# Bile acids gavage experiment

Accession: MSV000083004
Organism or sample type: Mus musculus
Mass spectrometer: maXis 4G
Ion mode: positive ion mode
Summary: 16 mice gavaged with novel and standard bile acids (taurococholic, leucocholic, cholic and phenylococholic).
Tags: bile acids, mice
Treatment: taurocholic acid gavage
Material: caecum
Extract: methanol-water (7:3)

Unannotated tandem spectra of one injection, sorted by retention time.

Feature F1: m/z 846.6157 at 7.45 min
mz = { 104.112, 461.260, 487.275, 488.275, 544.344, 546.351, 547.352, 548.293, 548.358, 549.293 };
intensity = { 26, 6, 29, 7, 3, 100, 20, 24, 3, 4 };

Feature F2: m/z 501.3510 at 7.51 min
mz = { 93.074, 117.039, 135.123, 177.056, 197.082, 237.095, 313.270, 404.314, 422.270, 501.354 };
intensity = { 7, 7, 6, 10, 6, 6, 12, 6, 5, 100 };

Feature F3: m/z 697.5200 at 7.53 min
mz = { 126.054, 134.097, 147.096, 169.031, 184.075, 197.090, 239.087, 313.214, 399.241, 697.521 };
intensity = { 3, 2, 3, 3, 4, 3, 2, 3, 3, 100 };

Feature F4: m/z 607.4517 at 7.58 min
mz = { 87.047, 95.086, 107.088, 165.095, 185.126, 281.235, 337.231, 338.231, 548.292, 607.450 };
intensity = { 2, 3, 3, 5, 3, 2, 58, 9, 3, 100 };

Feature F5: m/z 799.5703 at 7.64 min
mz = { 169.025, 184.074, 191.133, 355.261, 356.270, 373.269, 374.279, 499.290, 727.523, 745.533 };
intensity = { 7, 38, 10, 100, 16, 6, 7, 10, 8, 6 };

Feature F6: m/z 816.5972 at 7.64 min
mz = { 104.111, 169.026, 184.075, 195.002, 355.262, 356.257, 357.262, 373.271, 517.275, 781.533 };
intensity = { 9, 9, 100, 9, 64, 9, 10, 16, 15, 11 };

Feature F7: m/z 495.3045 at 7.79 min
mz = { 98.989, 104.112, 109.104, 123.122, 135.119, 140.071, 155.014, 184.074, 239.125, 493.296 };
intensity = { 26, 22, 11, 7, 7, 8, 100, 71, 7, 8 };

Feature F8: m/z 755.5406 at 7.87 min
mz = { 133.086, 184.075, 377.264, 378.269, 401.265, 402.262, 403.263 };
intensity = { 5, 53, 44, 9, 100, 24, 4 };

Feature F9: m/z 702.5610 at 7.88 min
mz = { 184.074, 185.079, 347.194, 348.198, 348.285, 349.289, 350.290, 377.264, 378.266 };
intensity = { 85, 5, 18, 3, 100, 21, 4, 46, 11 };

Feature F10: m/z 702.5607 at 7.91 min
mz = { 184.073, 185.080, 347.192, 348.285, 349.289, 377.262 };
intensity = { 100, 7, 7, 30, 7, 15 };

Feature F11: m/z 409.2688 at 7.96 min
mz = { 113.003, 123.047, 124.049, 137.062, 139.018, 149.061, 169.028, 389.308, 390.319 };
intensity = { 100, 58, 6, 8, 7, 3, 42, 4, 3 };

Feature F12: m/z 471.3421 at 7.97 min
mz = { 95.089, 98.987, 119.090, 151.078, 152.079, 169.037, 209.082, 318.177, 321.275, 471.341 };
intensity = { 5, 6, 6, 5, 5, 5, 5, 5, 15, 100 };

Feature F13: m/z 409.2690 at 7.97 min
mz = { 113.004, 123.048, 124.049, 131.013, 137.062, 139.015, 149.061, 163.077, 169.026 };
intensity = { 100, 24, 3, 4, 3, 5, 4, 4, 28 };

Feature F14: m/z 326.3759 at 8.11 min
mz = { 184.206, 186.222, 187.225, 326.376 };
intensity = { 7, 65, 8, 100 };

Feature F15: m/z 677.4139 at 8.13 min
mz = { 133.089, 145.084, 184.079, 256.123, 304.071, 323.181, 335.255, 373.201, 563.289, 677.406 };
intensity = { 53, 25, 34, 18, 19, 20, 20, 19, 18, 100 };

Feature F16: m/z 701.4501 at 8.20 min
mz = { 184.074, 185.075, 373.210, 374.214 };
intensity = { 100, 3, 46, 12 };

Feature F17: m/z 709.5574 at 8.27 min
mz = { 184.074, 350.218, 351.228, 353.265, 354.268, 377.266, 379.280, 380.284, 381.286 };
intensity = { 4, 4, 9, 100, 18, 7, 85, 21, 4 };

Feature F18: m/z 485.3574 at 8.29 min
mz = { 155.009, 165.098, 166.100, 197.082, 223.097, 321.274, 322.282, 339.279, 483.380, 485.356 };
intensity = { 3, 5, 3, 3, 3, 27, 4, 3, 5, 100 };

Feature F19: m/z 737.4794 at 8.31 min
mz = { 184.074, 185.081, 313.273, 349.218, 377.256, 378.270, 379.280, 380.282, 381.279, 737.479 };
intensity = { 82, 4, 5, 5, 6, 7, 100, 27, 4, 42 };

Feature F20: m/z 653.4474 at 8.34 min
mz = { 133.090, 145.089, 155.011, 184.067, 214.144, 237.110, 325.210, 349.210, 350.212, 373.227 };
intensity = { 11, 8, 8, 7, 10, 8, 8, 100, 32, 9 };

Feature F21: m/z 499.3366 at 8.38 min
mz = { 98.989, 117.005, 140.070, 143.038, 155.014, 184.076, 208.086, 255.249, 435.218, 499.336 };
intensity = { 10, 6, 24, 6, 9, 15, 6, 6, 7, 100 };

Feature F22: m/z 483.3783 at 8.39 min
mz = { 161.100, 184.073, 253.142, 321.281, 365.194, 449.247, 453.371, 481.253, 481.324, 483.381 };
intensity = { 3, 3, 3, 7, 4, 5, 5, 3, 4, 100 };

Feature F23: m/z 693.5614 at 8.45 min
mz = { 184.078, 337.269, 338.272, 339.283, 379.280, 380.285, 690.440 };
intensity = { 3, 100, 22, 4, 61, 10, 3 };

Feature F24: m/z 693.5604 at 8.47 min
mz = { 184.076, 185.079, 197.074, 325.212, 337.268, 338.272, 379.280, 380.280, 690.439, 691.415 };
intensity = { 15, 6, 6, 7, 100, 30, 59, 14, 10, 8 };

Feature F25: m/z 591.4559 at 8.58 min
mz = { 122.063, 184.070, 266.052, 293.207, 294.212, 321.238, 322.237, 339.288, 589.449, 591.458 };
intensity = { 2, 3, 3, 21, 9, 29, 4, 2, 3, 100 };

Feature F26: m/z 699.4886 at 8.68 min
mz = { 184.073, 191.131, 199.098, 210.149, 228.159, 229.155, 237.109, 328.223, 455.321, 555.373 };
intensity = { 100, 7, 6, 48, 22, 8, 6, 10, 8, 9 };

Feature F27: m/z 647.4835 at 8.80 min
mz = { 333.238, 334.236, 337.232, 338.236, 339.238, 367.247, 645.471, 647.485 };
intensity = { 15, 4, 100, 23, 9, 4, 3, 21 };

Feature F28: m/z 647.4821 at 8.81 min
mz = { 333.238, 337.233, 338.237, 339.234, 645.472, 647.479 };
intensity = { 17, 100, 21, 6, 4, 18 };

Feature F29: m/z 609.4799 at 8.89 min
mz = { 125.001, 133.103, 145.087, 184.072, 185.076, 327.226, 328.229, 329.217, 367.322, 607.460 };
intensity = { 6, 5, 4, 21, 6, 100, 21, 6, 8, 4 };

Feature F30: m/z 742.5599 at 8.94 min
mz = { 184.075, 191.132, 313.268, 381.298, 382.299, 599.509, 600.501, 601.521, 602.520, 683.512 };
intensity = { 69, 6, 6, 100, 37, 11, 7, 9, 7, 7 };

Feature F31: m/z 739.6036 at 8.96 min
mz = { 89.064, 133.089, 164.012, 184.076, 185.077, 191.129, 381.295, 599.501, 601.516, 602.525 };
intensity = { 17, 28, 22, 100, 15, 18, 71, 42, 24, 13 };

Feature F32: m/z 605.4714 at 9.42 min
mz = { 215.145, 265.044, 307.223, 308.233, 309.133, 310.129, 321.241, 322.241, 603.420, 605.474 };
intensity = { 3, 4, 39, 5, 3, 4, 17, 4, 3, 100 };

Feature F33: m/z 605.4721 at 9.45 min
mz = { 123.081, 307.224, 308.226, 309.115, 321.238, 322.242, 605.473 };
intensity = { 2, 50, 12, 3, 26, 6, 100 };

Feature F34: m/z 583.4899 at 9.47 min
mz = { 108.096, 121.107, 135.121, 161.133, 163.153, 193.196, 217.197, 235.207, 299.138, 300.145 };
intensity = { 9, 9, 15, 12, 9, 13, 30, 28, 100, 13 };

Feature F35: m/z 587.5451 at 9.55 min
mz = { 134.025, 135.004, 175.152, 244.977, 299.138, 301.153, 302.162, 447.296, 585.448, 587.552 };
intensity = { 6, 9, 6, 6, 10, 100, 16, 5, 9, 36 };

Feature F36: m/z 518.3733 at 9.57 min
mz = { 220.114, 249.071, 279.227, 305.129, 361.193, 362.198, 417.258, 418.255, 453.225, 473.315 };
intensity = { 4, 7, 4, 22, 100, 19, 22, 6, 4, 13 };

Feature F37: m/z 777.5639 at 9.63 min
mz = { 86.103, 133.089, 146.982, 184.075, 213.113, 385.272, 597.484, 721.479, 722.477, 777.566 };
intensity = { 10, 10, 52, 100, 11, 15, 31, 36, 8, 11 };

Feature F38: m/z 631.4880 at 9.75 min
mz = { 309.157, 321.238, 322.241, 333.239, 334.243, 335.245, 629.472, 631.486 };
intensity = { 4, 52, 3, 100, 25, 5, 4, 16 };

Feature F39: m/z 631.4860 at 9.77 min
mz = { 151.151, 167.111, 321.239, 333.239, 334.242, 353.170, 354.066, 613.468, 629.469, 631.487 };
intensity = { 6, 9, 75, 100, 23, 7, 6, 7, 10, 22 };

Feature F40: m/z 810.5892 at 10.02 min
mz = { 117.097, 146.983, 177.116, 184.073, 185.076, 208.002, 672.497, 806.560, 807.553, 808.569 };
intensity = { 5, 16, 6, 100, 12, 5, 4, 5, 5, 10 };

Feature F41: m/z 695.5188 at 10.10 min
mz = { 117.098, 179.071, 251.130, 295.160, 325.166, 381.187, 466.322, 625.409, 693.503, 695.523 };
intensity = { 9, 9, 8, 8, 11, 12, 9, 10, 12, 100 };

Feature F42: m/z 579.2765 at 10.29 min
mz = { 104.998, 135.117, 142.940, 164.922, 166.917, 282.289, 299.304, 363.171, 443.309, 444.314 };
intensity = { 15, 10, 25, 62, 11, 11, 9, 13, 100, 24 };

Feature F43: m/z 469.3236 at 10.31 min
mz = { 104.996, 109.106, 135.038, 179.063, 211.086, 221.116, 223.105, 409.303, 410.305, 469.327 };
intensity = { 100, 6, 6, 8, 6, 6, 6, 13, 9, 38 };

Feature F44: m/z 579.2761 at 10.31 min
mz = { 90.985, 104.995, 142.939, 164.923, 166.921, 237.108, 351.188, 443.229, 443.307, 444.316 };
intensity = { 8, 14, 11, 83, 7, 13, 8, 7, 100, 18 };

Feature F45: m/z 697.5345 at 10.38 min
mz = { 135.007, 164.919, 165.091, 195.101, 237.111, 323.247, 367.125, 695.359, 695.507, 697.538 };
intensity = { 8, 7, 7, 9, 10, 15, 7, 8, 8, 100 };

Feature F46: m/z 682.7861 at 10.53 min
mz = { 123.051, 253.105, 267.117, 325.172, 607.349, 607.394, 608.379, 615.444, 618.525, 663.455 };
intensity = { 41, 47, 51, 36, 37, 47, 38, 42, 36, 100 };

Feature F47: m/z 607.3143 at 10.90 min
mz = { 104.994, 133.025, 197.081, 200.942, 283.253, 411.321, 471.340, 472.343, 473.355, 605.414 };
intensity = { 32, 8, 8, 7, 10, 7, 100, 15, 6, 10 };

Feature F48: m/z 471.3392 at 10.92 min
mz = { 90.975, 104.997, 119.010, 135.002, 219.134, 295.148, 382.229, 411.316, 412.315, 471.334 };
intensity = { 5, 100, 6, 7, 4, 6, 5, 13, 6, 24 };

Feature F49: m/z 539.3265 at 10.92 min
mz = { 104.997, 136.014, 256.264, 277.139, 282.279, 311.291, 411.311, 471.341, 472.346, 536.606 };
intensity = { 53, 6, 12, 6, 22, 14, 10, 100, 29, 6 };

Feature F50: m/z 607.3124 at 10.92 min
mz = { 104.996, 123.043, 135.005, 195.102, 209.082, 338.167, 471.339, 472.339, 473.336, 605.424 };
intensity = { 15, 9, 7, 6, 8, 6, 100, 22, 6, 8 };

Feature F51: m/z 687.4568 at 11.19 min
mz = { 253.107, 617.450, 617.509, 618.520, 619.510, 684.455, 685.438, 685.528, 685.576, 685.623 };
intensity = { 9, 14, 100, 29, 9, 8, 76, 11, 8, 10 };

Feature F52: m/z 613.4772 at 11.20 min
mz = { 123.045, 135.009, 181.084, 195.100, 197.081, 237.109, 270.972, 283.259, 309.167, 613.480 };
intensity = { 12, 17, 7, 6, 7, 11, 8, 8, 8, 100 };

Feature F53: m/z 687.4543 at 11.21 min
mz = { 281.169, 327.150, 482.262, 492.159, 617.509, 618.443, 618.514, 619.519, 685.437, 685.574 };
intensity = { 7, 11, 7, 7, 100, 7, 58, 16, 54, 7 };

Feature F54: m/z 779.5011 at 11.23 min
mz = { 123.046, 146.984, 163.000, 184.073, 185.082, 205.046, 226.952, 643.526, 644.528, 721.471 };
intensity = { 9, 19, 7, 100, 12, 9, 7, 51, 13, 8 };

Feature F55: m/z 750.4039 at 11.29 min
mz = { 117.098, 135.004, 295.152, 333.194, 485.374, 617.515, 709.381, 710.383, 711.384, 712.383 };
intensity = { 6, 6, 6, 6, 6, 8, 100, 55, 71, 12 };

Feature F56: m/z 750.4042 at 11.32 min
mz = { 135.008, 194.086, 367.169, 617.505, 709.302, 709.375, 710.383, 711.377, 712.378, 713.387 };
intensity = { 6, 5, 5, 5, 8, 100, 73, 73, 22, 9 };

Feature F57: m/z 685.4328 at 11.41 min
mz = { 123.045, 137.055, 181.080, 237.114, 270.970, 323.147, 367.183, 617.507, 619.462, 685.431 };
intensity = { 7, 8, 10, 15, 10, 8, 8, 20, 10, 100 };

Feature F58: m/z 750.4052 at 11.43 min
mz = { 709.373, 710.373, 711.374, 712.386 };
intensity = { 100, 45, 48, 16 };

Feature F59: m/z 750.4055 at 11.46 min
mz = { 709.377, 710.379, 711.379, 712.378, 713.387 };
intensity = { 100, 43, 48, 14, 3 };

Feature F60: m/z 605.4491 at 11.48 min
mz = { 121.036, 162.999, 266.107, 277.151, 293.140, 316.244, 351.133, 351.205, 603.403, 605.446 };
intensity = { 6, 6, 6, 6, 8, 7, 8, 7, 9, 100 };

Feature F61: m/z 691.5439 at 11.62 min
mz = { 123.042, 158.964, 226.957, 255.117, 353.265, 354.267, 361.213, 557.280, 689.492, 691.547 };
intensity = { 7, 10, 10, 7, 17, 7, 7, 10, 8, 100 };

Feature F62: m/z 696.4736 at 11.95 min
mz = { 120.995, 223.094, 250.123, 283.123, 315.005, 322.131, 423.932, 560.502, 561.504, 562.497 };
intensity = { 6, 12, 5, 6, 5, 6, 5, 100, 25, 8 };

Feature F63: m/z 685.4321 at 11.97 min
mz = { 685.437 };
intensity = { 100 };

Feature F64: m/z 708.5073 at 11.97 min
mz = { 495.263, 496.275, 551.330, 552.330, 553.339, 607.390, 608.389, 609.407, 663.456, 664.456 };
intensity = { 65, 21, 100, 35, 9, 99, 39, 11, 63, 36 };

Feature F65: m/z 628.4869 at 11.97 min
mz = { 163.071, 181.083, 221.082, 253.108, 311.304, 357.200, 495.280, 560.501, 561.506, 562.509 };
intensity = { 5, 5, 5, 8, 8, 6, 7, 100, 33, 21 };

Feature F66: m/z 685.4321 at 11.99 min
mz = { 553.332, 685.435 };
intensity = { 1, 100 };

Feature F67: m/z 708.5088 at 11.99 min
mz = { 495.266, 496.268, 497.267, 551.328, 552.331, 607.393, 608.393, 609.392, 663.453, 664.456 };
intensity = { 58, 17, 9, 100, 29, 99, 55, 12, 71, 35 };

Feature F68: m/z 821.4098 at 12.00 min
mz = { 115.080, 156.147, 161.014, 226.955, 339.152, 443.230, 685.437, 686.439, 687.438, 753.556 };
intensity = { 5, 6, 7, 6, 5, 6, 100, 58, 14, 6 };

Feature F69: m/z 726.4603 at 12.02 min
mz = { 685.436, 686.439, 687.441 };
intensity = { 100, 44, 11 };

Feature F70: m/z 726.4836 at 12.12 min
mz = { 685.436, 686.441, 687.442 };
intensity = { 100, 43, 11 };

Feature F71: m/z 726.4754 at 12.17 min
mz = { 226.955, 685.436, 686.441, 687.447 };
intensity = { 4, 100, 43, 10 };

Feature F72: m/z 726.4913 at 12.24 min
mz = { 184.136, 232.910, 253.060, 293.156, 342.215, 685.437, 686.440, 687.445, 724.418, 724.510 };
intensity = { 3, 3, 4, 3, 4, 100, 33, 15, 4, 5 };

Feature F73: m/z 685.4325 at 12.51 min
mz = { 135.006, 193.081, 235.098, 251.124, 307.152, 363.147, 482.257, 615.507, 616.497, 685.436 };
intensity = { 4, 3, 3, 3, 3, 4, 3, 12, 7, 100 };

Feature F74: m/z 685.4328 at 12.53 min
mz = { 135.006, 179.071, 223.093, 237.110, 296.117, 343.222, 481.267, 615.491, 683.643, 685.438 };
intensity = { 10, 7, 10, 8, 8, 6, 16, 19, 6, 100 };

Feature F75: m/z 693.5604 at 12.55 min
mz = { 132.992, 135.010, 181.086, 197.084, 295.146, 323.148, 353.270, 381.184, 609.428, 693.568 };
intensity = { 3, 4, 5, 4, 3, 5, 13, 3, 3, 100 };

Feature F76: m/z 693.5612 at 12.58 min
mz = { 123.045, 235.130, 251.120, 291.193, 295.148, 351.184, 353.260, 354.264, 363.284, 693.567 };
intensity = { 2, 3, 2, 2, 3, 3, 9, 4, 2, 100 };

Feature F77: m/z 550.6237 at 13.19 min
mz = { 155.017, 169.049, 191.101, 227.953, 251.123, 421.210, 449.236, 481.255, 489.379, 550.624 };
intensity = { 9, 6, 6, 6, 10, 6, 9, 13, 6, 100 };

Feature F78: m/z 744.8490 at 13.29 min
mz = { 158.964, 184.073, 200.955, 226.951, 325.156, 336.927, 404.841, 404.911, 472.902, 685.197 };
intensity = { 23, 21, 100, 29, 8, 84, 7, 24, 21, 7 };
